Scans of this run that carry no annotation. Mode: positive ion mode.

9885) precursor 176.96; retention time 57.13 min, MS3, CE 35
* 144.9783,100%

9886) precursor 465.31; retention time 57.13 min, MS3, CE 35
* 251.3980,3%
* 280.1539,4%
* 297.2802,100%
* 298.2001,100%
* 300.6196,3%
* 447.2895,4%

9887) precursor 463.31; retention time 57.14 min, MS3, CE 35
* 135.2686,9%
* 180.2151,6%
* 211.0916,4%
* 225.2304,8%
* 226.0777,3%
* 254.6729,4%
* 268.3278,5%
* 269.0673,7%
* 284.3699,7%
* 285.2347,7%
* 295.1312,5%
* 297.3274,33%
* 345.4893,10%
* 360.4569,9%
* 385.4253,11%
* 402.2128,26%
* 404.3241,100%
* 419.2983,24%
* 448.1606,9%

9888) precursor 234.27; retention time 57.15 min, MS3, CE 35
* 97.0190,3%
* 97.9244,6%
* 110.1044,10%
* 119.0361,8%
* 120.8632,4%
* 130.8988,7%
* 132.9571,4%
* 134.0860,6%
* 138.0777,12%
* 139.9987,36%
* 149.0405,8%
* 159.1762,100%
* 160.8392,5%
* 174.3291,4%
* 175.1540,5%
* 176.1277,10%
* 176.9979,7%
* 189.2968,8%
* 201.0817,86%
* 202.2326,28%
* 216.2519,13%
* 217.1804,39%

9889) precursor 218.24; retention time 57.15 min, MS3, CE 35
* 81.1353,3%
* 95.0753,4%
* 107.0617,4%
* 110.0174,7%
* 118.9578,4%
* 121.1646,9%
* 122.9841,9%
* 136.1330,11%
* 137.0710,29%
* 138.1943,100%
* 144.9288,33%
* 159.1821,17%
* 172.9933,9%
* 201.2032,50%

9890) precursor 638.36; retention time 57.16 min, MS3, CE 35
* 217.4045,4%
* 462.3912,70%
* 463.5137,30%
* 464.3770,31%
* 469.4783,4%
* 536.3101,16%
* 558.4044,13%
* 560.5994,8%
* 576.4161,6%
* 578.3194,100%
* 590.1046,10%
* 602.3484,25%
* 620.5096,37%

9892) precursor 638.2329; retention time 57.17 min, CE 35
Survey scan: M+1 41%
* 297.2727,3%
* 462.2674,66%
* 463.2837,5%
* 464.4207,100%
* 602.3710,7%
* 620.3387,35%

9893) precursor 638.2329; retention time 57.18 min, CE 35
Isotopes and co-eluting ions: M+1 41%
* 462.3585,23%
* 463.2601,94%
* 464.3046,41%
* 465.3663,100%
* 585.4324,7%
* 603.2943,5%
* 620.5640,10%
* 621.4290,48%

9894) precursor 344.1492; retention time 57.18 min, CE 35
* 175.0085,9%
* 177.1200,23%
* 207.0143,100%
* 325.2216,10%
* 326.2168,11%

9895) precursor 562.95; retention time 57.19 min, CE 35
* 236.0662,15%
* 241.0361,24%
* 243.2604,24%
* 296.1948,12%
* 340.9406,15%
* 400.2344,14%
* 414.8934,12%
* 415.7037,55%
* 424.0289,38%
* 438.2562,17%
* 472.0238,24%
* 488.2046,23%
* 495.3589,17%
* 504.1353,11%
* 506.4365,39%
* 509.4830,17%
* 519.9667,15%
* 526.4116,11%
* 532.4648,17%
* 544.2794,100%
* 545.1110,42%
* 545.7141,97%

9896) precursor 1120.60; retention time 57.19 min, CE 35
* 298.1501,17%
* 408.3266,15%
* 728.4987,100%
* 730.1544,15%
* 734.0135,20%
* 778.1080,11%
* 782.6517,66%
* 990.3682,88%
* 1045.3435,54%
* 1046.6882,91%
* 1060.8895,19%
* 1094.0562,58%
* 1097.3972,43%
* 1102.4055,57%

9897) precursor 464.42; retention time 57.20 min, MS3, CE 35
* 269.3719,3%
* 297.2480,100%
* 420.4299,4%

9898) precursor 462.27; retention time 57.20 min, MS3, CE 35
* 267.0857,7%
* 295.1731,13%
* 330.3404,4%
* 344.2506,31%
* 388.5173,4%
* 401.5374,6%
* 403.2181,100%
* 418.3075,24%
* 444.1873,7%
* 447.3239,6%

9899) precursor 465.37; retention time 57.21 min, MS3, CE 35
* 269.0649,3%
* 283.1199,4%
* 297.2027,52%
* 298.1910,100%
* 376.2443,6%
* 421.4389,13%
* 447.5636,9%

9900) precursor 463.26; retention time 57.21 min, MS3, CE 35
* 146.3471,11%
* 211.2912,11%
* 297.2098,17%
* 383.4890,28%
* 390.1687,60%
* 403.1420,26%
* 404.3650,100%
* 405.5845,18%
* 418.2933,46%
* 419.2555,71%

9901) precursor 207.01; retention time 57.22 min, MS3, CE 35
* 146.9981,5%
* 174.9211,100%
* 178.8224,3%
* 192.1763,4%

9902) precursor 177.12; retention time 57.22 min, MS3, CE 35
* 145.0071,100%

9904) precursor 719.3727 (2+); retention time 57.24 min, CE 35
* 189.8084,12%
* 301.0212,7%
* 416.0796,69%
* 484.6003,11%
* 502.3898,26%
* 513.2275,11%
* 521.2194,7%
* 560.4203,20%
* 611.9642,54%
* 644.6989,52%
* 653.8842,28%
* 656.1220,13%
* 676.8923,13%
* 691.3016,9%
* 701.1781,49%
* 702.3850,12%
* 826.5026,72%
* 873.5370,13%
* 879.4089,32%
* 923.7764,22%
* 1004.6321,8%
* 1022.5835,100%

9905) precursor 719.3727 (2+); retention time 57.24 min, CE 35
* 416.1649,49%
* 502.4610,49%
* 612.3036,14%
* 644.7368,34%
* 645.3803,20%
* 653.9235,59%
* 701.2315,16%
* 706.0379,15%
* 707.8165,10%
* 804.0354,10%
* 826.5712,48%
* 827.5201,10%
* 839.0018,9%
* 854.5909,10%
* 873.5739,25%
* 926.6027,11%
* 936.1567,29%
* 937.3044,9%
* 1022.5584,100%
* 1023.5018,35%
* 1120.2117,18%
* 1135.6394,11%

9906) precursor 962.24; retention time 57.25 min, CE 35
* 769.4352,29%
* 779.2980,30%
* 916.5334,26%
* 917.8834,100%

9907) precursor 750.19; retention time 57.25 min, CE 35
* 236.0630,15%
* 409.2648,63%
* 422.2984,39%
* 494.5567,10%
* 505.1100,17%
* 574.5464,56%
* 590.1187,25%
* 596.4991,14%
* 652.5596,100%
* 662.6068,64%
* 694.5610,28%
* 714.1984,51%
* 718.1857,53%
* 720.3289,68%
* 731.1744,48%
* 732.2505,40%

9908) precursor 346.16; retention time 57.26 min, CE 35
* 196.1837,100%
* 310.3077,3%
* 328.1920,41%
* 328.9136,4%

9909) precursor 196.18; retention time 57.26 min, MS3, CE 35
* 83.3248,4%
* 84.0463,7%
* 85.9814,100%
* 110.8976,8%
* 111.9077,37%
* 150.1336,4%
* 153.8228,4%
* 167.9904,27%
* 177.9424,18%

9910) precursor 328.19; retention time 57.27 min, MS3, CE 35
* 112.0517,21%
* 214.8391,18%
* 225.1686,19%
* 243.0451,100%
* 257.2564,6%
* 262.2102,5%
* 268.2322,5%
* 282.5945,13%
* 284.2726,12%
* 285.3234,9%
* 298.3135,7%
* 310.2943,20%

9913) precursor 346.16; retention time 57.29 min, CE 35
* 196.1762,100%
* 198.8852,4%
* 243.1572,7%
* 318.1718,5%
* 328.1758,64%
* 328.9978,4%

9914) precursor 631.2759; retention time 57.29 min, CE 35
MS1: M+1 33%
* 415.6810,4%
* 427.8813,11%
* 569.3294,9%
* 581.2986,10%
* 595.3059,4%
* 599.3296,100%
* 613.3376,29%

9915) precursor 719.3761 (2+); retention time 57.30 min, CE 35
* 415.8429,50%
* 502.6957,38%
* 513.5532,11%
* 529.6650,18%
* 539.4357,13%
* 606.7021,49%
* 612.0511,69%
* 630.7491,23%
* 644.7646,24%
* 647.9356,100%
* 654.0291,28%
* 699.5906,14%
* 701.7740,22%
* 786.6061,13%
* 808.7440,19%
* 826.3292,73%
* 873.4350,51%
* 883.5843,16%
* 936.1479,20%
* 975.5075,26%
* 1022.4948,59%
* 1033.7064,14%

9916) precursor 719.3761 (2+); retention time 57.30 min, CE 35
* 318.3985,9%
* 329.1390,8%
* 416.0810,48%
* 502.2774,40%
* 513.5170,10%
* 520.2264,7%
* 612.2439,26%
* 636.6814,11%
* 644.9571,32%
* 653.8580,59%
* 682.4241,10%
* 691.5500,9%
* 701.3881,10%
* 702.2218,9%
* 703.9142,7%
* 826.5834,44%
* 873.4599,16%
* 898.8904,12%
* 910.6018,8%
* 936.1346,15%
* 1022.4991,100%
* 1023.6585,24%

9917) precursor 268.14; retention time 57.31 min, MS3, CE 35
* 212.0415,100%
* 252.1881,5%

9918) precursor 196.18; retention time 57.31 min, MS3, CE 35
* 69.0330,13%
* 86.0411,100%
* 101.7459,3%
* 111.9306,37%
* 152.3889,7%
* 168.2942,5%
* 177.8560,3%

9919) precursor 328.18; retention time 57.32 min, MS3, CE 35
* 112.0611,50%
* 140.0460,18%
* 160.9937,5%
* 164.1563,5%
* 177.9310,13%
* 187.1984,13%
* 191.1330,6%
* 196.9299,23%
* 200.0914,4%
* 215.0823,75%
* 225.0122,55%
* 243.0841,100%
* 247.3339,4%
* 249.9694,6%
* 284.2274,4%
* 286.2062,11%
* 299.9132,21%
* 310.2367,99%
* 311.5974,17%

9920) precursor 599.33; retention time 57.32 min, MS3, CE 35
* 210.1019,3%
* 256.0951,3%
* 269.1611,3%
* 270.2874,7%
* 285.0847,4%
* 297.4180,47%
* 313.1110,51%
* 325.5429,6%
* 368.7720,5%
* 418.0265,5%
* 429.9997,6%
* 526.3094,8%
* 557.4347,3%
* 563.0022,10%
* 563.7607,7%
* 569.3505,37%
* 571.6465,28%
* 581.4567,100%
* 582.4003,8%

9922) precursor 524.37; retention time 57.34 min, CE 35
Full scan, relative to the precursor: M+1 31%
* 183.9707,18%
* 506.5257,100%

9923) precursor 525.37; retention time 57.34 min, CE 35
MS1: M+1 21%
* 184.1090,16%
* 506.4498,100%
* 507.4642,51%

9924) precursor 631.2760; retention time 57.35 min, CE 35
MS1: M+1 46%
* 382.8221,6%
* 569.6652,3%
* 581.2225,7%
* 597.4535,4%
* 598.1783,6%
* 599.3476,100%
* 601.2923,11%
* 613.4089,22%

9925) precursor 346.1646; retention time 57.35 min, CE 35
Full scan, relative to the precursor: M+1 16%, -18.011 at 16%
* 196.0500,100%
* 328.2449,25%

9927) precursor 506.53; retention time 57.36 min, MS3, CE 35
* 311.4241,7%
* 447.4083,100%

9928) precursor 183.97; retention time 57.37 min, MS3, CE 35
* 60.2194,18%
* 86.0820,100%
* 104.1833,16%
* 124.3300,20%
* 125.1091,35%
* 165.9905,10%

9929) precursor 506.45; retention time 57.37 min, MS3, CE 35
* 163.0119,3%
* 311.3380,6%
* 447.3286,100%
* 448.2978,38%

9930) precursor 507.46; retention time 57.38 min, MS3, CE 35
* 206.4006,4%
* 312.7120,6%
* 405.3744,6%
* 447.5081,18%
* 448.4666,100%
* 450.2173,12%
* 489.3956,7%
* 490.1413,6%

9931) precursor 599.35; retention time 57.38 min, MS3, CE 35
* 209.6371,4%
* 226.9852,4%
* 253.1609,8%
* 257.0931,5%
* 274.2523,5%
* 285.4112,7%
* 287.2183,13%
* 297.1915,37%
* 313.2633,100%
* 314.3233,7%
* 315.1216,13%
* 402.5790,5%
* 440.4156,5%
* 462.2373,4%
* 467.2195,4%
* 539.2780,4%
* 546.8631,3%
* 564.4861,30%
* 568.4483,16%
* 569.3221,16%
* 580.9021,9%
* 581.5162,96%

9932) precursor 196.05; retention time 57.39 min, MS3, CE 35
* 86.0267,100%
* 111.2580,5%
* 112.0224,30%
* 122.7001,5%
* 150.0449,8%
* 152.0158,6%
* 168.0304,8%
* 178.1698,6%

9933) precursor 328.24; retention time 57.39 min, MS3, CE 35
* 112.0827,12%
* 164.1760,8%
* 198.9881,5%
* 214.8707,16%
* 225.0619,5%
* 239.0561,3%
* 243.0929,100%
* 285.4766,4%
* 286.3459,6%
* 300.3678,13%
* 310.1029,45%
* 313.0443,7%

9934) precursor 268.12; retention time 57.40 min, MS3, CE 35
* 212.0334,100%
* 252.0484,7%

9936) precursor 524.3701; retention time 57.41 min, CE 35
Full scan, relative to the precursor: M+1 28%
* 183.9567,17%
* 506.4268,100%

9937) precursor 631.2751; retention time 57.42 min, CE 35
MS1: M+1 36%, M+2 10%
* 569.4347,3%
* 599.3481,100%
* 601.6307,5%
* 613.0829,15%
* 613.9338,7%

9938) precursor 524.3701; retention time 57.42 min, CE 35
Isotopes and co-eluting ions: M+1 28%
* 184.0328,15%
* 460.1713,3%
* 506.4853,68%
* 507.4811,100%

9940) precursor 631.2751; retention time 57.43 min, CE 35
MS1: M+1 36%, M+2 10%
* 307.3163,4%
* 525.1028,4%
* 551.7748,6%
* 568.8290,3%
* 570.5052,9%
* 582.4688,11%
* 594.2351,3%
* 596.3583,5%
* 599.7010,21%
* 600.3962,100%
* 602.4102,4%
* 614.3617,18%

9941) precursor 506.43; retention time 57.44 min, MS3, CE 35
* 447.3736,100%

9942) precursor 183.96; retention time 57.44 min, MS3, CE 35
* 59.8709,30%
* 85.8436,100%
* 98.8992,5%

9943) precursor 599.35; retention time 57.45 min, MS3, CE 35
* 225.0661,31%
* 269.2706,13%
* 279.2069,10%
* 284.2836,19%
* 285.1272,32%
* 287.9858,23%
* 297.2435,71%
* 313.1547,64%
* 342.9802,14%
* 430.4720,15%
* 446.0639,8%
* 508.5850,8%
* 539.7111,9%
* 555.4365,21%
* 556.3878,23%
* 562.9524,10%
* 568.2543,23%
* 569.4304,49%
* 570.3841,12%
* 571.3563,64%
* 581.4423,100%
* 582.2684,8%

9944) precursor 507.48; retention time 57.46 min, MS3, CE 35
* 311.3446,7%
* 447.8783,100%
* 448.5453,96%
* 489.1238,5%

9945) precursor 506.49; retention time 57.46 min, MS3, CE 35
* 268.1471,4%
* 447.3411,100%
* 448.4172,56%
* 489.4322,7%

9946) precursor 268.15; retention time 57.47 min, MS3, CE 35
* 212.1076,100%
* 252.1819,8%

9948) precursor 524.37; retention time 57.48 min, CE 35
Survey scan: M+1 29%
* 184.0532,13%
* 506.4293,100%

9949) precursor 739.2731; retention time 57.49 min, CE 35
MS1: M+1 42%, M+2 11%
* 386.2733,3%
* 414.2818,14%
* 432.3464,100%

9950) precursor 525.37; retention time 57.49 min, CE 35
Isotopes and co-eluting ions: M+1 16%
* 184.0090,11%
* 184.9676,7%
* 506.5388,72%
* 507.5889,100%

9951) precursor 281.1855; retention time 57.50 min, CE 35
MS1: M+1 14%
* 151.9541,3%
* 201.2043,8%
* 218.1684,34%
* 234.1887,100%
* 235.1535,9%
* 263.1467,5%

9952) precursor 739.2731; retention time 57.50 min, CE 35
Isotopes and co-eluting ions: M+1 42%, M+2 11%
* 309.1854,3%
* 318.8071,4%
* 400.3596,3%
* 405.4438,9%
* 414.3990,3%
* 415.3144,10%
* 432.3663,88%
* 433.3947,100%
* 605.5517,4%
* 691.3555,4%
* 722.2199,8%

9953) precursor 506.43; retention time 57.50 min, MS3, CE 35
* 447.2855,100%

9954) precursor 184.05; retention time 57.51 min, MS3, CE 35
* 85.9501,100%
* 124.7866,17%

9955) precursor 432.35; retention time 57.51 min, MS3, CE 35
* 386.3931,17%
* 404.2549,17%
* 414.2012,100%

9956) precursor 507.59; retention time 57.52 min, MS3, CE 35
* 311.8536,4%
* 312.5150,3%
* 324.3796,4%
* 447.6968,22%
* 448.3716,100%

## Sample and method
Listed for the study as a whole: food metagenome, blank sample
Acquired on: LTQ-FT (Thermo Fisher Scientific)
Sample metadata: organism: food metagenome; food: Pork sausage Vienna
Study: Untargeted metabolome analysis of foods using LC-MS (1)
